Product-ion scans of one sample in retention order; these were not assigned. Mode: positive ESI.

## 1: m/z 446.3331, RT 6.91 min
Product m/z	182.082	136.076	444.349	446.329	203.138	166.064	135.088	296.294	247.182	149.060	119.052	132.990	85.026	183.088	251.100	403.266	337.234	354.242	123.047	253.004	275.208	393.332
RA	999	676	275	206	182	134	130	130	127	117	113	110	106	106	106	96	93	93	89	89	89	89

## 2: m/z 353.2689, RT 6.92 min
Product m/z	353.268	331.307	230.145	184.076	232.913	351.226	77.007	351.153	152.150	154.946	335.284	351.292	332.050	285.178	295.141	156.814	295.286	233.096	330.847	351.408	167.147	169.089
RA	999	256	179	142	136	111	92	92	86	86	86	86	83	80	80	77	77	71	71	68	65	65

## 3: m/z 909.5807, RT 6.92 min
Product m/z	909.578	863.557	905.633	631.068	808.469	348.942	907.616	697.862	907.236	906.616	273.151	869.395	443.096	618.361	890.820	497.191	876.584	889.609	489.199	906.147	450.319	491.148
RA	999	244	137	100	100	97	91	88	88	82	76	76	73	73	73	70	70	70	67	67	64	64

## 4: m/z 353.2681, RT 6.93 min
Product m/z	353.269	331.302	135.111	155.109	153.103	184.073	146.111	351.265	274.122	332.311	303.182	211.102	151.149	185.025	240.000	109.064	143.084	350.838	111.120	197.038	216.924	349.308
RA	999	110	52	48	44	44	43	43	41	39	35	32	31	31	29	27	27	27	26	26	26	26

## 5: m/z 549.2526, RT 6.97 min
Product m/z	549.257	311.193	547.421	433.207	521.244	405.219	487.281	421.238	547.354	546.359	174.116	461.202	524.289	547.515	226.957	222.113	546.885	461.256	262.091	494.272	511.308	98.987
RA	999	346	190	184	174	164	159	136	131	128	118	110	97	95	90	87	87	82	77	77	77	74

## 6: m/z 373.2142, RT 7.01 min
Product m/z	373.213	306.856	223.107	371.216	313.260	202.165	242.041	169.091	220.070	237.098	319.244	158.108	315.163	321.192	329.202	356.272
RA	999	130	126	108	99	96	89	80	80	74	74	65	62	62	62	55

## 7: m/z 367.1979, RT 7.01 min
Product m/z	365.140	367.197	197.051	193.130	266.269	123.124	181.073	195.121	344.205	131.020	177.093	227.060	347.275	289.158	365.278	309.170	202.054	247.175
RA	999	607	112	93	88	86	86	70	67	60	60	54	52	49	47	44	42	42

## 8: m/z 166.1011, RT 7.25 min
Product m/z	124.088	166.100	127.051	151.012	149.083	109.077	84.041	148.084	94.064	125.088	85.043
RA	999	719	55	55	54	48	46	44	35	35	31

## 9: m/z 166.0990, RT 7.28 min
Product m/z	166.101	124.087	125.069	125.097	125.119	121.070	80.950	135.004	126.075
RA	999	623	63	49	45	42	37	34	32

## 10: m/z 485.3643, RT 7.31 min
Product m/z	485.365	299.266	213.154	356.087	223.042	313.279	445.269	86.063	350.307	419.700	423.235	440.328	213.105	445.235	81.033	95.076	144.986	341.309	384.281	160.048	184.077	309.218
RA	999	44	41	37	32	29	29	26	24	24	24	24	23	23	21	21	21	21	21	20	20	20

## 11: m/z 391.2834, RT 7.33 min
Product m/z	391.289	389.265	124.121	263.228	284.998	196.129	251.047	389.358	156.998	331.127	351.180	333.155	325.216	377.319	177.218	274.110	388.997	331.271
RA	999	146	94	88	88	85	81	78	75	75	75	68	65	62	59	59	59	55

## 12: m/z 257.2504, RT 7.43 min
Product m/z	257.254	89.061	103.078	149.120	145.123	131.103	85.103	129.091	214.118	206.186	88.039	125.096	130.096	96.090	162.106	191.014	83.087	215.205	233.210	161.097	223.093	139.116
RA	999	233	161	110	101	98	81	71	71	60	58	54	54	51	49	49	47	47	45	43	43	40

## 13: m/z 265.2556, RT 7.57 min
Product m/z	265.257	247.238	248.250	97.106	149.138	107.084	135.113	109.103	181.095	79.055	151.152	136.120	154.168	163.153	263.247	137.135	153.147	153.162	84.082	111.081	111.119	123.118
RA	999	351	151	144	122	119	117	97	88	71	71	68	68	66	63	61	61	61	58	58	58	56

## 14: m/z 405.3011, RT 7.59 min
Product m/z	405.300	360.323	361.332	125.059	288.090	403.188	371.000	176.085	200.039	306.295	337.098	109.097	149.998	280.054	217.780	218.156	121.089	133.085	257.053	366.139	118.090	123.113
RA	999	235	81	66	51	46	45	43	43	42	39	38	38	36	34	33	32	32	32	32	31	31

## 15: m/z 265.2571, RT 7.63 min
Product m/z	265.254	247.243	95.089	97.103	111.118	163.145	149.135	196.869	177.167	123.117	249.250	138.119	153.114	165.161	119.082	125.086	205.123	207.127	125.137	218.160	248.256	125.114
RA	999	265	175	164	161	124	113	113	102	93	87	76	73	73	68	68	65	65	62	59	59	56

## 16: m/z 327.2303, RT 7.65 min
Product m/z	327.233	97.072	325.332	93.046	265.260	182.125	216.135	163.058	182.170	279.234	308.161	164.152	181.128	283.264	150.105	284.276	123.053	166.169	167.149	80.949	129.095	210.185
RA	999	109	109	103	98	92	92	89	86	86	86	83	80	80	77	77	72	72	72	69	69	69

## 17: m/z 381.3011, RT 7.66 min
Product m/z	381.300	189.006	379.193	338.349	109.102	358.202	123.119	130.998	235.101	341.172	159.123	237.142	254.997	337.161	339.180	128.957	241.097	84.080	166.018	166.109	199.031	200.995
RA	999	129	102	92	68	68	61	58	53	53	51	48	46	46	46	44	44	42	42	41	41	41

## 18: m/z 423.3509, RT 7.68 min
Product m/z	423.348	421.230	421.272	195.128	113.132	237.044	125.025	151.101	349.177	421.310	134.976	175.135	223.094	389.306	421.182	132.106	291.154	298.329	147.123	208.141	415.375	203.018
RA	999	170	74	64	53	53	51	51	47	45	43	40	40	40	40	38	38	38	36	36	34	30

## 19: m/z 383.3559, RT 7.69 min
Product m/z	109.102	365.341	84.081	338.343	191.187	225.121	321.328	331.218	221.133	206.093	223.095	81.070	179.092	222.127	287.124	140.066	339.338	343.138	148.018	311.150	381.275	365.187
RA	999	204	131	118	106	90	87	78	73	70	70	67	67	67	67	64	64	64	62	59	59	56

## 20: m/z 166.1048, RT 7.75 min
Product m/z	124.088	166.101	148.085	125.085	108.065	84.081	107.062	149.024	81.043	120.087
RA	999	853	91	67	57	48	45	45	43	36

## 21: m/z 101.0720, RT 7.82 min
Product m/z	101.072	83.086
RA	999	106

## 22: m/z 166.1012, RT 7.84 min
Product m/z	166.100	124.089	125.070	123.092	148.084	150.065	106.064	126.103
RA	999	742	83	58	42	29	22	20

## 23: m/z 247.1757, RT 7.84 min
Product m/z	124.089	165.116	110.078	148.085	86.098	203.146	125.092	164.087	107.061	149.093	188.997	202.009	188.972	158.038	176.082
RA	999	160	113	113	84	79	76	76	63	63	63	63	55	52	47

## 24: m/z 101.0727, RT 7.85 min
Product m/z	101.072	83.085
RA	999	93

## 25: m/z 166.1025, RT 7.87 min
Product m/z	124.088	166.099	125.091	148.085	151.014	123.095
RA	999	991	169	81	49	41

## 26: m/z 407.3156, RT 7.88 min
Product m/z	407.319	360.325	362.072	323.092	80.949	81.072	197.062	405.360	107.974	169.034	365.003	152.007	280.128	337.107	155.010	242.154	309.824	330.118	200.948	346.347	360.930	135.007
RA	999	115	97	81	79	76	76	71	66	63	63	60	60	58	55	55	55	55	52	52	50	47

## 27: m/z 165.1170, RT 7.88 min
Product m/z	124.087	148.088	125.070	82.066	125.092	120.086	83.064	123.101
RA	999	270	112	87	67	53	45	45

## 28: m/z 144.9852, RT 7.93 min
Product m/z	121.966	144.982	85.038	131.966	86.041	130.021	117.073	122.971	102.066
RA	999	345	225	153	108	87	81	72	54

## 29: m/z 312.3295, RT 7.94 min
Product m/z	312.332	270.277	149.062	184.898	235.133	226.954	308.903	207.107	85.104	107.969	123.081	261.123	185.888	295.302	97.066	90.967	270.139	105.035	150.067	271.294	310.133	235.241
RA	999	122	77	75	62	48	47	45	42	42	39	38	36	35	33	32	32	30	29	29	29	27

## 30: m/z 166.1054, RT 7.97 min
Product m/z	124.088	148.090	125.071	81.043	118.910	150.072	125.093	126.085	83.062	84.041	107.062
RA	999	177	93	90	74	64	44	38	33	31	30

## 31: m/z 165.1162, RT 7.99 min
Product m/z	124.091	84.044	148.090	107.062	80.951	121.104	148.054	148.185	108.059	80.935	123.094	124.046
RA	999	370	230	200	175	150	130	130	125	110	110	105

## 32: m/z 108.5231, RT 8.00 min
Product m/z	89.003
RA	999

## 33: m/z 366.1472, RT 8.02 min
Product m/z	366.142	277.155	277.182	193.078	223.092	244.116	133.103	154.068	170.034	349.206	307.153	153.035	145.101	364.237	324.181	267.129	364.188
RA	999	394	289	280	272	272	245	245	245	245	237	202	184	184	175	149	140

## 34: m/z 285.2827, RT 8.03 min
Product m/z	285.283	85.104	103.074	89.059	216.922	240.255	147.117	212.829	153.125	258.164	171.134	249.186	90.980	142.132	237.226	267.269	85.062	131.112	173.156	225.161	125.096	207.058
RA	999	144	121	105	89	89	80	80	73	73	71	69	64	64	64	64	60	60	60	60	55	55

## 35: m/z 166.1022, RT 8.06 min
Product m/z	124.088	166.099	125.074	149.082	83.062	107.060	139.119	85.043	82.065	121.079	84.042	81.045	124.037	148.089
RA	999	950	125	67	63	57	50	45	40	39	36	32	31	21

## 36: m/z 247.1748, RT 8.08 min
Product m/z	124.089	125.093	221.153	122.024	204.976	229.102	203.094	97.078	166.099	220.845	140.086	231.087	148.086	179.989	221.001
RA	999	110	110	100	100	88	85	72	72	72	63	60	53	50	50

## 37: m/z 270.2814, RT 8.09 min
Product m/z	270.284	230.142	229.135	235.197	254.249	135.121	172.085	233.996	253.247	256.096	95.080	231.101	97.067	183.108	193.119	193.158	148.088	213.123
RA	999	68	42	42	42	36	36	36	32	32	30	30	29	29	27	26	24	24

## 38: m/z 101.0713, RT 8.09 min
Product m/z	101.073	83.084
RA	999	152

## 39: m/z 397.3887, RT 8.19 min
Product m/z	397.389	135.117	395.239	147.117	215.181	123.113	127.153	347.039	303.284	395.297	83.085	109.104	331.097	135.006	178.966	358.055	377.005	299.288	359.184	125.110	165.172	161.144
RA	999	246	152	132	125	122	115	115	108	108	101	101	101	95	95	95	95	91	91	88	88	84

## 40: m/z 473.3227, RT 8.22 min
Product m/z	361.200	473.320	305.133	417.262	471.332	249.072	418.266	363.225	229.096	362.189	255.100	177.080	250.070	251.048	337.102	147.120	170.022	413.255	291.956	376.204	210.063	251.803
RA	999	826	779	641	479	371	141	111	106	103	92	79	76	73	73	70	70	70	68	68	65	65

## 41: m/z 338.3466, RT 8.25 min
Product m/z	338.348	321.318	303.305	100.075	156.139	81.073	135.120	95.086	93.070	268.263	240.236	142.127	123.116	212.203	97.102	128.108	265.255	83.087	207.217	111.119	177.169	224.218
RA	999	265	136	73	61	59	55	49	47	47	46	46	43	43	40	37	36	35	33	31	30	29

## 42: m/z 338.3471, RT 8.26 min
Product m/z	338.346	321.318	303.309	83.087	97.102	322.326	95.088	240.234	111.118	100.078	156.139	226.220	135.118	109.103	114.094	85.102	304.313	139.113	212.203	125.130	93.073	125.092
RA	999	190	80	56	52	52	51	39	36	35	35	33	32	29	29	26	22	19	19	18	18	18

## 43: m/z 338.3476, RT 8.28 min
Product m/z	338.348	321.320	303.305	121.104	125.134	212.201	142.126	83.086	322.329	97.104	95.088	128.110	167.146	136.125	149.130	137.139	85.103	183.178	114.092	109.103	268.270	125.101
RA	999	172	56	44	41	38	37	36	35	34	32	29	29	24	24	24	23	21	20	19	19	19

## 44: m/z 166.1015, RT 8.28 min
Product m/z	124.089	166.100	107.064	125.077	126.067	126.089	145.983	148.089	124.982	84.045	109.060	149.070
RA	999	823	73	57	50	41	40	39	31	29	26	22

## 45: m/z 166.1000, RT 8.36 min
Product m/z	124.089	166.101	125.091	123.098	84.048	107.062	120.082	150.057	149.082
RA	999	909	148	45	39	27	22	22	20

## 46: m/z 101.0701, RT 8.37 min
Product m/z	101.073	83.088
RA	999	67

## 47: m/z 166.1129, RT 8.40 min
Product m/z	124.089	125.094	148.092	83.060	81.047	125.076	149.073	107.061	124.048	84.061	137.137	80.952	123.057	127.088	85.042	151.011
RA	999	174	166	146	106	89	85	84	61	58	52	47	42	37	35	31

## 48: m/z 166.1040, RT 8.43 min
Product m/z	166.100	124.089	125.085	148.086	107.062	85.043	150.066	81.039	109.078	151.002	108.008	108.902	147.095	95.061	80.950	124.065
RA	999	695	136	79	47	45	39	36	26	21	19	19	19	18	17	15

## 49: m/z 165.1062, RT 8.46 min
Product m/z	124.089	165.109	83.061	148.090	125.082	123.093	131.052	149.091	106.041	123.035	84.045	119.977	150.094
RA	999	375	223	210	148	86	62	53	51	51	44	42	35

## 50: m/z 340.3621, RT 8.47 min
Product m/z	340.363	338.113	338.340	338.167	317.008	203.054	168.000	261.199	184.897	90.062	171.125	85.103	170.967	267.903	217.024	271.984	337.104	169.006	251.139	270.324	220.054	298.152
RA	999	197	44	24	20	19	18	17	17	16	16	15	15	15	15	15	15	14	14	13	13	13

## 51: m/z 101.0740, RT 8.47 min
Product m/z	101.073	98.009	83.088	84.089
RA	999	103	37	37

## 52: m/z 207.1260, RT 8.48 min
Product m/z	207.129	165.113	148.091	124.088	150.066	189.109	166.117	166.099	149.072	148.055	183.986	80.948	115.866	138.981
RA	999	455	452	200	132	126	123	94	73	68	68	62	59	53

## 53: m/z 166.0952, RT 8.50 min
Product m/z	166.098	124.087	125.068	148.087	81.042	149.067	126.073	80.951	82.064	85.042	137.091	123.093	121.103
RA	999	478	50	32	31	29	21	21	15	12	12	11	10

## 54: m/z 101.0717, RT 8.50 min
Product m/z	101.070	83.086
RA	999	161

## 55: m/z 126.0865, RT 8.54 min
Product m/z	85.028	98.079	117.956
RA	999	848	515

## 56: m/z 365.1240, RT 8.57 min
Product m/z	90.978	184.887	226.951	158.960	202.076	243.205	252.876	363.146	363.172	95.079	138.909	254.167	182.897	277.785	140.985	206.070
RA	999	927	915	397	373	349	313	289	289	277	277	265	253	253	217	193

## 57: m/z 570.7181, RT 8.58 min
Product m/z	570.722	186.127	283.282	568.567	87.047	299.152	137.137	160.809	336.933	101.096	273.188	567.882	298.032	380.791	400.856	153.053	201.862	83.021	233.168	295.213	289.144	504.968
RA	999	239	145	139	124	115	112	98	98	95	95	95	92	92	92	89	89	86	86	86	83	83

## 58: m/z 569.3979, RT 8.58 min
Product m/z	226.952	117.093	81.033	310.299	358.834	244.142	282.280	567.642	177.165	244.174	267.166	347.018	284.800	311.296	549.564	294.939	99.082	184.890	397.075	530.542	297.270	551.369
RA	999	916	782	633	633	599	599	583	549	549	549	533	500	500	500	483	466	466	466	466	450	450

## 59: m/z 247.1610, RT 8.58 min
Product m/z	124.088	125.090	123.950	149.090	165.113	138.111	187.111	178.062	245.132	191.066
RA	999	132	56	56	46	38	37	34	34	32

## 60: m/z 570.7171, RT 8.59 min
Product m/z	570.720	81.031	184.887	157.123	215.144	233.184	186.125	568.568	337.102	568.424	248.152	360.257	117.092	157.102	235.165	200.941	524.328	273.188	295.901	305.873	429.170	531.423
RA	999	199	175	158	139	132	122	117	108	103	98	89	86	86	86	79	77	74	72	67	67	67

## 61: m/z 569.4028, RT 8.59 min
Product m/z	186.124	117.076	184.891	567.357	157.999	302.202	424.742	430.934	563.372	567.299	181.087	218.131	538.026	553.446	566.540	151.150	389.263	93.070	169.042	215.148	233.178	268.296
RA	999	328	266	250	194	194	194	194	194	194	183	172	172	172	166	161	161	155	155	155	155	155

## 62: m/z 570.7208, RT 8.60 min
Product m/z	570.721	568.568	273.188	244.169	117.088	169.031	175.133	81.030	267.175	284.809	215.147	568.486	174.079	281.140	496.825	312.341	313.711	176.139	243.939	487.325	537.559	410.268
RA	999	89	88	87	83	79	73	71	64	64	63	59	56	55	55	52	51	49	49	49	48	47

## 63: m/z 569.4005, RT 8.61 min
Product m/z	247.827	371.248	362.914	81.029	215.131	215.172	311.310	496.850	108.976	547.867	267.167	255.136	175.133	176.138	310.133	404.904	244.161	117.093	452.374	186.122	490.350	115.075
RA	999	661	597	584	584	532	506	506	480	467	454	441	415	415	415	415	402	389	389	376	376	363

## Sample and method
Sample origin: Homo sapiens
Instrument: impact
Preparation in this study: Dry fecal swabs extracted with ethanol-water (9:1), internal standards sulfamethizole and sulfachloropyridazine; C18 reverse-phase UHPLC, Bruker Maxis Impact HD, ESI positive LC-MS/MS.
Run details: time: day 6; method: C18 reverse phase, ESI positive, Maxis Impact HD; clinical group: healthy; material: feces; extract: ethanol-water (9:1)
Dataset: Malawi Legume Study
Tags: Stool, metabolomics
Repository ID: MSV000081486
